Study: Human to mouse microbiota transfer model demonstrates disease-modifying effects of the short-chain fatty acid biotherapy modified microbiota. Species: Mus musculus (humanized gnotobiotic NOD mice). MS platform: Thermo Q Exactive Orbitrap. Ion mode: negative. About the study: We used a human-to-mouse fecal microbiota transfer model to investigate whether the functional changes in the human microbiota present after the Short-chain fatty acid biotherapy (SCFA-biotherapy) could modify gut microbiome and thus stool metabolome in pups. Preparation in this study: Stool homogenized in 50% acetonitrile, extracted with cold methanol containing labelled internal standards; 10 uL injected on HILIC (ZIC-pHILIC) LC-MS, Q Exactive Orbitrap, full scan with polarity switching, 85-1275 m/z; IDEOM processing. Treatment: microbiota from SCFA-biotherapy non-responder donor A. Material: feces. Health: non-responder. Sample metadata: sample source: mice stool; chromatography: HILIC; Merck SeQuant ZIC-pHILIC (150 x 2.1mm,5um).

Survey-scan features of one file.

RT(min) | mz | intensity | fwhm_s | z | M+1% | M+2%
7.81 | 392.181 | 4.1e5 | 15 | - | - | -
7.81 | 467.119 | 4.1e5 | 19 | - | - | -
7.83 | 491.126 | 7.3e5 | 10 | - | - | -
7.83 | 190.018 | 5.2e5 | 8 | - | - | -
7.83 | 521.130 | 4.5e5 | 61 | - | - | -
7.84 | 256.094 | 7.0e5 | 12 | - | - | -
7.84 | 312.157 | 5.3e5 | 12 | - | - | -
7.84 | 313.141 | 5.1e5 | 23 | - | - | -
7.84 | 321.029 | 5.1e5 | 15 | - | - | -
7.84 | 358.149 | 4.2e5 | 6 | - | - | -
7.84 | 178.051 | 3.9e5 | 10 | - | - | -
7.86 | 320.114 | 4.8e5 | 10 | - | - | -
7.86 | 290.103 | 3.7e5 | 9 | - | - | -
7.87 | 164.072 | 7.7e5 | 15 | - | - | -
7.87 | 207.077 | 6.1e5 | 16 | - | - | -
7.87 | 189.056 | 5.2e5 | 9 | - | - | -
7.87 | 151.007 | 4.5e5 | 9 | - | - | -
7.87 | 204.078 | 4.4e5 | 7 | - | - | -
7.87 | 292.118 | 4.2e5 | 14 | - | - | -
7.87 | 377.218 | 3.5e5 | 23 | - | - | -
7.89 | 181.069 | 9.0e5 | 15 | - | - | -
7.89 | 218.013 | 7.7e5 | 9 | - | - | -
7.89 | 363.145 | 7.6e5 | 10 | - | - | -
7.89 | 274.129 | 6.7e5 | 13 | - | - | -
7.89 | 232.073 | 5.9e5 | 12 | - | - | -
7.89 | 187.038 | 4.0e5 | 7 | - | - | -
7.89 | 191.082 | 3.8e5 | 11 | - | - | -
7.89 | 305.070 | 3.4e5 | 15 | - | - | -
7.89 | 557.149 | 3.3e5 | 14 | - | - | -
7.90 | 129.056 | 1.8e6 | 13 | - | - | -
7.90 | 211.072 | 1.6e6 | 25 | - | - | -
7.90 | 251.102 | 1.3e6 | 23 | - | - | -
7.90 | 123.902 | 1.0e6 | 149 | - | - | -
7.90 | 435.177 | 5.2e5 | 13 | - | - | -
7.90 | 269.098 | 5.2e5 | 16 | - | - | -
7.90 | 203.035 | 5.0e5 | 10 | - | - | -
7.90 | 361.112 | 4.9e5 | 21 | - | - | -
7.90 | 233.045 | 4.7e5 | 13 | - | - | -
7.90 | 305.044 | 4.1e5 | 10 | - | - | -
7.90 | 174.097 | 3.8e5 | 23 | - | - | -
7.90 | 307.103 | 3.4e5 | 5 | - | - | -
7.90 | 215.067 | 3.1e5 | 6 | - | - | -
7.92 | 324.080 | 5.4e5 | 20 | - | - | -
7.92 | 457.368 | 5.1e5 | 16 | - | - | -
7.92 | 188.035 | 4.9e5 | 10 | - | - | -
7.92 | 201.023 | 4.8e5 | 9 | - | - | -
7.92 | 291.049 | 4.5e5 | 15 | - | - | -
7.92 | 433.161 | 4.2e5 | 9 | - | - | -
7.92 | 228.034 | 3.7e5 | 15 | - | - | -
7.93 | 349.152 | 1.5e6 | 15 | - | - | -
7.93 | 288.156 | 1.3e6 | 34 | - | - | -
7.93 | 165.041 | 7.5e5 | 13 | - | - | -
7.93 | 253.108 | 5.8e5 | 15 | - | - | -
7.93 | 234.088 | 4.7e5 | 22 | - | - | -
7.93 | 389.125 | 4.6e5 | 6 | - | - | -
7.93 | 397.171 | 4.1e5 | 7 | - | - | -
7.93 | 178.595 | 3.9e5 | 10 | - | - | -
7.93 | 373.113 | 3.8e5 | 55 | - | - | -
7.93 | 430.227 | 3.8e5 | 11 | - | - | -
7.93 | 332.062 | 3.2e5 | 8 | - | - | -
7.95 | 125.900 | 7.0e5 | 111 | - | - | -
7.95 | 194.082 | 4.5e5 | 24 | - | - | -
7.95 | 293.067 | 4.0e5 | 15 | - | - | -
7.95 | 169.098 | 3.5e5 | 9 | - | - | -
7.95 | 414.113 | 3.5e5 | 10 | - | - | -
7.95 | 261.134 | 3.3e5 | 17 | - | - | -
7.95 | 221.066 | 2.9e5 | 8 | - | - | -
7.95 | 633.294 | 2.9e5 | 18 | - | - | -
7.96 | 183.030 | 1.4e6 | 12 | - | - | -
7.96 | 280.236 | 1.1e6 | 70 | - | - | -
7.96 | 267.146 | 6.8e5 | 23 | - | - | -
7.96 | 227.202 | 6.2e5 | 118 | - | - | -
7.96 | 324.127 | 4.3e5 | 18 | - | - | -
7.96 | 113.061 | 4.2e5 | 16 | - | - | -
7.96 | 163.040 | 3.4e5 | 13 | - | - | -
7.98 | 453.101 | 4.7e5 | 15 | - | - | -
7.99 | 238.035 | 1.8e6 | 12 | - | - | -
7.99 | 188.093 | 1.5e6 | 37 | - | - | -
7.99 | 227.076 | 3.8e5 | 8 | - | - | -
7.99 | 191.036 | 3.3e5 | 12 | - | - | -
7.99 | 273.134 | 3.2e5 | 10 | - | - | -
7.99 | 220.083 | 2.7e5 | 7 | - | - | -
8.01 | 554.140 | 7.2e5 | 15 | - | - | -
8.01 | 318.167 | 4.9e5 | 39 | - | - | -
8.01 | 116.934 | 3.9e5 | 18 | - | - | -
8.01 | 221.056 | 3.6e5 | 13 | - | - | -
8.01 | 265.071 | 3.6e5 | 14 | - | - | -
8.01 | 239.092 | 3.5e5 | 24 | - | - | -
8.01 | 296.077 | 2.6e5 | 11 | - | - | -
8.02 | 329.183 | 7.3e5 | 27 | - | - | -
8.02 | 202.596 | 3.8e5 | 12 | - | - | -
8.02 | 321.062 | 3.8e5 | 19 | - | - | -
8.02 | 271.094 | 3.8e5 | 9 | - | - | -
8.02 | 333.098 | 3.6e5 | 9 | - | - | -
8.02 | 357.118 | 2.9e5 | 10 | - | - | -
8.04 | 242.103 | 2.4e6 | 66 | - | - | -
8.04 | 358.198 | 8.9e5 | 19 | - | - | -
8.04 | 311.104 | 7.3e5 | 22 | - | - | -
8.04 | 286.129 | 6.4e5 | 39 | - | - | -
8.04 | 316.103 | 5.4e5 | 13 | - | - | -
